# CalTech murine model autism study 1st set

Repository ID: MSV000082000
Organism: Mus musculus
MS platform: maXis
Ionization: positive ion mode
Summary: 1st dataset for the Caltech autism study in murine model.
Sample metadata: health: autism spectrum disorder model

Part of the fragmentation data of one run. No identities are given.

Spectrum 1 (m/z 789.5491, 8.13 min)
95.086 [6], 120.093 [2], 184.074 [100], 185.079 [10], 195.173 [2], 338.275 [3], 339.283 [2], 350.265 [3], 353.293 [3], 372.224 [2], 376.300 [2], 576.766 [2], 601.519 [9], 602.530 [3], 603.536 [100], 604.539 [44], 605.535 [10], 606.537 [2], 620.943 [2], 649.519 [12], 650.539 [3], 740.050 [3], 748.048 [2], 786.526 [3], 786.599 [10], 787.512 [2], 787.581 [3], 789.543 [12]

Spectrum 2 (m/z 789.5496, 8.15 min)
86.096 [3], 111.117 [4], 125.000 [6], 183.924 [3], 184.074 [84], 185.073 [10], 242.044 [3], 337.270 [3], 338.270 [4], 339.288 [3], 341.309 [7], 342.309 [3], 352.282 [6], 354.298 [3], 568.779 [3], 601.506 [4], 603.423 [5], 603.535 [100], 604.545 [35], 605.548 [11], 606.551 [3], 649.509 [9], 650.519 [3], 725.023 [4], 786.513 [3], 786.569 [4], 786.609 [5], 789.559 [10]

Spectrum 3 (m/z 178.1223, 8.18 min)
98.974 [9], 112.990 [7], 119.049 [17], 131.001 [11], 135.926 [13], 137.016 [5], 144.986 [14], 145.990 [10], 150.104 [12], 151.983 [7], 158.864 [9], 167.038 [10], 173.945 [6], 178.124 [100]

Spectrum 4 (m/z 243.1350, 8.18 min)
98.974 [7], 155.907 [10], 156.889 [8], 177.952 [9], 181.881 [7], 184.944 [8], 204.882 [8], 220.024 [10], 220.909 [11], 227.059 [8], 230.881 [9], 231.016 [8], 243.135 [100]

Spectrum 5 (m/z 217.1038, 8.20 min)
81.066 [9], 126.966 [12], 151.940 [10], 154.933 [9], 159.010 [9], 169.940 [8], 170.155 [13], 173.977 [7], 174.963 [13], 176.954 [14], 194.981 [12], 198.190 [10], 217.105 [100]

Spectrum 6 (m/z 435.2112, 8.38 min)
84.042 [6], 95.088 [7], 115.076 [7], 146.980 [26], 155.966 [6], 183.033 [6], 195.967 [8], 211.939 [6], 221.058 [22], 223.956 [6], 241.967 [7], 279.926 [7], 321.147 [100], 322.147 [18], 339.912 [6], 342.730 [7], 343.193 [6], 369.134 [7], 382.046 [7], 385.970 [7], 387.149 [9], 392.964 [6], 395.958 [6], 406.320 [9], 413.789 [6], 421.189 [6], 433.257 [8], 435.211 [98]

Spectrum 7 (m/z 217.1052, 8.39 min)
105.042 [6], 108.963 [9], 117.000 [5], 132.078 [7], 132.957 [8], 135.929 [13], 140.888 [6], 153.941 [5], 155.974 [8], 167.079 [11], 169.993 [8], 174.053 [5], 176.959 [18], 176.993 [5], 195.017 [6], 217.104 [100]

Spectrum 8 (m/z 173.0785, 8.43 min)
115.046 [7], 117.912 [6], 125.963 [11], 130.930 [7], 131.036 [8], 132.887 [8], 133.928 [5], 142.965 [8], 149.952 [8], 150.014 [7], 156.970 [10], 161.031 [10], 169.942 [7], 173.079 [100]

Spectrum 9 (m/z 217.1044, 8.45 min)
78.978 [8], 80.941 [4], 115.949 [6], 116.003 [9], 133.932 [7], 149.958 [6], 151.981 [6], 153.975 [5], 159.007 [6], 174.945 [8], 176.938 [8], 188.113 [5], 192.950 [7], 194.022 [11], 195.108 [8], 200.076 [7], 217.103 [100]

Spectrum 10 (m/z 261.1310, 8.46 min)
98.977 [100], 115.965 [77], 117.069 [63], 124.049 [53], 149.010 [70], 158.015 [77], 171.006 [70], 177.013 [100], 199.067 [77], 232.870 [50], 237.035 [87], 254.946 [60], 256.810 [77]

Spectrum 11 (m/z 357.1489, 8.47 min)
93.064 [8], 98.987 [6], 111.982 [5], 133.974 [5], 140.997 [5], 169.156 [7], 185.975 [7], 187.146 [6], 187.835 [9], 215.124 [8], 220.862 [5], 233.889 [8], 239.235 [7], 258.873 [6], 286.276 [5], 293.923 [5], 306.999 [6], 315.094 [8], 325.173 [6], 328.030 [7], 329.978 [13], 331.214 [5], 335.070 [12], 341.249 [6], 343.045 [6], 345.232 [5], 355.267 [5], 357.148 [100]

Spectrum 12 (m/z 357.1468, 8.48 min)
136.063 [10], 192.896 [7], 202.009 [6], 210.926 [7], 249.256 [7], 267.965 [14], 273.859 [13], 276.857 [7], 280.999 [8], 301.164 [7], 313.181 [9], 315.132 [9], 333.111 [11], 355.192 [13], 355.222 [7], 355.242 [6], 355.299 [12], 357.146 [100]
